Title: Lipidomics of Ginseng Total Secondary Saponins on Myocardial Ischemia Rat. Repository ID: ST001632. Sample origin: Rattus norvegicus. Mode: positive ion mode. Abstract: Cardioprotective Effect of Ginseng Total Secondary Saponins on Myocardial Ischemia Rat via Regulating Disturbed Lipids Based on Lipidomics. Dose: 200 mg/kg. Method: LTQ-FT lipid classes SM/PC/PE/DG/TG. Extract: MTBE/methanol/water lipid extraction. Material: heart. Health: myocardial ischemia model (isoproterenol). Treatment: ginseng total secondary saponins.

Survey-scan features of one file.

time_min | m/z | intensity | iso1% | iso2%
9.43 | 510.392 | 1.1e4 | - | -
9.51 | 442.389 | 1.4e4 | - | -
9.53 | 425.214 | 2.7e4 | - | -
9.53 | 468.345 | 1.6e4 | - | -
9.58 | 538.387 | 3.3e4 | 38 | -
9.66 | 496.340 | 1.7e4 | 36 | -
9.72 | 815.580 | 2.6e4 | - | -
9.77 | 814.577 | 7.0e4 | - | -
9.77 | 546.353 | 1.1e4 | - | -
9.79 | 927.661 | 1.7e4 | 65 | -
9.85 | 591.296 | 1.1e4 | - | -
9.95 | 425.215 | 2.3e4 | - | -
10.01 | 654.331 | 5.5e4 | 33 | -
10.01 | 552.402 | 1.7e4 | - | -
10.01 | 439.133 | 1.3e4 | - | -
10.10 | 510.355 | 1.1e4 | - | -
10.16 | 792.594 | 2.2e4 | - | -
10.16 | 680.514 | 1.2e4 | - | -
10.18 | 524.371 | 1.1e4 | - | -
10.21 | 536.371 | 1.5e4 | - | -
10.42 | 814.577 | 8.1e4 | - | -
10.46 | 701.493 | 6.0e4 | - | -
10.46 | 815.580 | 3.7e4 | 21 | -
10.46 | 927.661 | 1.6e4 | - | -
10.51 | 425.214 | 2.5e4 | - | -
10.51 | 733.453 | 1.9e4 | 35 | -
10.58 | 722.413 | 1.1e4 | - | -
10.58 | 502.293 | 1.1e4 | - | -
10.59 | 717.457 | 2.6e5 | 43 | 10
10.59 | 738.387 | 3.9e4 | 39 | -
10.61 | 489.295 | 3.3e4 | 22 | -
10.61 | 467.313 | 3.0e4 | - | -
10.61 | 484.340 | 1.1e4 | - | -
10.69 | 554.176 | 3.3e4 | - | -
10.72 | 679.511 | 2.9e4 | - | -
10.74 | 510.452 | 2.4e4 | 48 | -
10.74 | 696.537 | 1.0e4 | - | -
10.75 | 942.546 | 1.7e5 | 46 | 13
10.75 | 925.520 | 1.1e5 | 38 | 13
10.75 | 482.284 | 7.1e4 | - | -
10.75 | 403.233 | 5.8e4 | 17 | -
10.75 | 947.501 | 2.5e4 | - | -
10.75 | 702.496 | 2.4e4 | - | -
10.75 | 413.266 | 1.3e4 | - | -
10.82 | 442.389 | 3.6e4 | - | -
10.82 | 545.402 | 1.2e4 | - | -
10.86 | 442.389 | 6.3e4 | 32 | -
10.86 | 463.318 | 1.2e4 | - | -
10.86 | 448.348 | 1.1e4 | - | -
10.93 | 702.496 | 2.3e4 | - | -
10.94 | 447.344 | 4.0e4 | - | -
10.94 | 927.661 | 1.7e4 | 64 | -
10.94 | 680.514 | 1.2e4 | - | -
10.96 | 498.452 | 1.6e4 | - | -
10.96 | 524.371 | 1.5e4 | - | -
10.97 | 495.404 | 1.3e4 | - | -
10.99 | 809.621 | 1.2e4 | - | -
10.99 | 524.467 | 1.1e4 | - | -
11.02 | 819.517 | 2.8e4 | 78 | -
11.04 | 803.542 | 4.3e5 | 55 | 15
11.04 | 413.266 | 2.0e5 | 26 | -
11.04 | 798.587 | 1.4e5 | 49 | 15
11.04 | 429.240 | 6.5e4 | - | -
11.04 | 517.386 | 1.6e4 | - | -
11.04 | 436.342 | 1.2e4 | - | -
11.05 | 454.293 | 7.8e4 | 30 | -
11.05 | 944.564 | 2.2e4 | 41 | -
11.05 | 927.537 | 1.7e4 | - | -
11.05 | 477.394 | 1.3e4 | - | -
11.07 | 675.676 | 7.2e4 | 47 | -
11.15 | 880.509 | 1.5e4 | 66 | -
11.16 | 425.215 | 2.0e4 | - | -
11.19 | 913.499 | 1.4e4 | - | -
11.22 | 942.546 | 2.8e5 | 51 | 13
11.22 | 463.378 | 1.2e5 | 30 | -
11.22 | 814.577 | 7.0e4 | 35 | -
11.22 | 701.493 | 6.8e4 | - | -
11.22 | 403.233 | 4.7e4 | 36 | -
11.22 | 930.525 | 4.1e4 | 38 | -
11.22 | 442.389 | 2.2e4 | - | -
11.24 | 925.520 | 1.5e5 | 61 | 16
11.24 | 947.502 | 2.6e4 | 50 | -
11.24 | 839.484 | 2.3e4 | - | -
11.24 | 927.662 | 1.2e4 | - | -
11.29 | 835.521 | 3.4e4 | - | -
11.30 | 865.463 | 1.8e4 | - | -
11.30 | 885.532 | 1.6e4 | - | -
11.33 | 865.498 | 4.7e5 | 45 | 12
11.33 | 599.503 | 6.6e4 | 30 | -
11.33 | 884.547 | 5.8e4 | 49 | -
11.33 | 512.467 | 4.9e4 | 40 | -
11.35 | 882.525 | 7.0e5 | 49 | 11
11.35 | 887.480 | 9.9e4 | 47 | -
11.35 | 679.511 | 7.1e4 | - | -
11.35 | 538.483 | 3.7e4 | - | -
11.35 | 441.262 | 1.8e4 | - | -
11.36 | 473.318 | 5.0e4 | - | -
11.38 | 909.462 | 2.3e4 | - | -
11.39 | 519.360 | 2.8e4 | - | -
11.41 | 476.329 | 5.7e4 | - | -
11.44 | 792.595 | 7.5e4 | 37 | -
11.44 | 628.194 | 7.0e4 | - | -
11.44 | 680.515 | 3.7e4 | - | -
11.44 | 809.621 | 2.9e4 | - | -
11.44 | 459.302 | 1.8e4 | - | -
11.45 | 526.483 | 1.7e4 | - | -
11.48 | 403.232 | 4.4e4 | - | -
11.48 | 850.499 | 1.3e4 | - | -
11.50 | 836.543 | 6.7e4 | - | -
11.52 | 419.316 | 1.8e4 | - | -
11.52 | 931.442 | 1.2e4 | - | -
11.53 | 868.509 | 2.9e4 | 53 | -
11.56 | 801.552 | 1.3e5 | 53 | 14
11.56 | 908.540 | 1.4e4 | - | -
11.58 | 851.483 | 1.6e4 | 47 | -
11.59 | 886.559 | 4.4e4 | 57 | -
11.59 | 944.561 | 1.3e4 | - | -
11.61 | 924.558 | 1.3e4 | - | -
11.62 | 788.543 | 2.1e4 | - | -
11.64 | 717.553 | 2.3e4 | - | -
11.72 | 878.569 | 8.4e5 | 57 | 19
11.72 | 675.543 | 3.5e5 | 35 | -
11.72 | 828.554 | 5.2e4 | 65 | -
11.72 | 702.505 | 4.3e4 | - | -
11.73 | 865.498 | 2.3e5 | 45 | -
11.73 | 867.515 | 1.7e5 | 54 | -
11.73 | 884.541 | 1.7e5 | 46 | -
11.73 | 786.507 | 8.3e4 | 55 | -
11.73 | 900.550 | 6.0e4 | - | -
11.73 | 728.523 | 5.9e4 | - | -
11.73 | 838.558 | 4.9e4 | - | -
11.75 | 887.480 | 3.4e5 | 39 | -
11.75 | 429.373 | 2.7e5 | - | -
11.75 | 889.497 | 2.7e5 | 47 | -
11.75 | 469.365 | 1.9e5 | 28 | -
11.75 | 814.577 | 1.3e5 | 46 | -
11.75 | 915.741 | 1.2e5 | - | -
11.75 | 826.535 | 1.1e5 | - | -
11.75 | 701.491 | 7.9e4 | - | -
11.75 | 901.556 | 5.5e4 | - | -
11.76 | 778.537 | 7.5e5 | 50 | 5
11.76 | 723.540 | 2.2e5 | - | -
11.76 | 800.520 | 1.1e5 | - | -
11.78 | 701.558 | 3.1e6 | 42 | 9
11.78 | 780.554 | 5.7e5 | 49 | -
11.81 | 901.496 | 8.9e4 | - | -
11.82 | 804.553 | 7.7e5 | 45 | 12
11.82 | 879.514 | 7.9e4 | - | -
11.84 | 854.568 | 1.4e6 | 50 | 16
11.84 | 896.541 | 1.1e5 | 49 | -
11.84 | 788.543 | 1.0e5 | 27 | -
11.85 | 926.576 | 5.9e4 | - | -
11.85 | 808.512 | 4.4e4 | - | -
11.85 | 704.523 | 3.8e4 | - | -
11.85 | 701.494 | 2.7e4 | - | -
11.88 | 754.537 | 3.2e5 | 37 | -
11.88 | 852.551 | 7.0e4 | 46 | -
11.90 | 830.568 | 2.3e6 | 50 | 15
11.90 | 876.558 | 1.9e5 | 59 | -
11.90 | 415.284 | 6.3e4 | 48 | -
11.90 | 599.504 | 1.6e4 | - | -
11.93 | 762.506 | 5.3e4 | - | -
11.94 | 730.537 | 2.8e5 | 37 | -
11.94 | 689.558 | 6.1e4 | - | -
11.94 | 792.595 | 3.1e4 | - | -
11.96 | 902.575 | 2.0e5 | 64 | -
11.97 | 780.553 | 1.0e6 | 44 | 12
11.97 | 857.589 | 5.9e4 | - | -
11.99 | 788.522 | 4.4e5 | 47 | 13
12.02 | 756.553 | 5.9e5 | 50 | -
12.02 | 878.575 | 9.1e4 | - | -
12.06 | 764.543 | 2.0e5 | - | -
12.06 | 828.551 | 7.6e4 | - | -
12.08 | 782.568 | 4.4e6 | 45 | 11
12.09 | 768.553 | 2.3e5 | 49 | -
12.14 | 744.553 | 1.5e5 | - | -
12.15 | 806.568 | 7.2e6 | 50 | 12
12.15 | 703.574 | 2.6e6 | 45 | 9
12.15 | 403.284 | 2.3e5 | 37 | -
12.17 | 740.522 | 2.4e5 | 47 | -
12.17 | 829.553 | 4.8e4 | - | -
12.18 | 836.543 | 1.1e5 | - | -
12.21 | 832.584 | 1.7e6 | 49 | 14
12.21 | 904.591 | 6.7e5 | 57 | -
12.21 | 706.538 | 3.5e5 | - | -
12.21 | 729.590 | 3.5e5 | - | -
12.24 | 732.553 | 3.9e5 | 44 | -
12.27 | 764.522 | 6.4e5 | 40 | 9
12.29 | 782.568 | 8.4e6 | 46 | 12
12.32 | 790.537 | 2.4e5 | 47 | -
12.33 | 782.476 | 3.9e4 | - | -
12.35 | 758.568 | 5.2e6 | 45 | 11
12.36 | 808.584 | 1.1e6 | 56 | 15
12.39 | 784.584 | 3.8e6 | 48 | 14
12.39 | 740.522 | 5.2e5 | 36 | -
12.43 | 766.537 | 3.6e5 | 54 | -
12.45 | 796.584 | 4.6e5 | 44 | -
12.45 | 716.522 | 4.3e5 | 45 | -
12.45 | 746.569 | 1.4e5 | - | -
12.48 | 768.589 | 4.7e5 | 53 | -
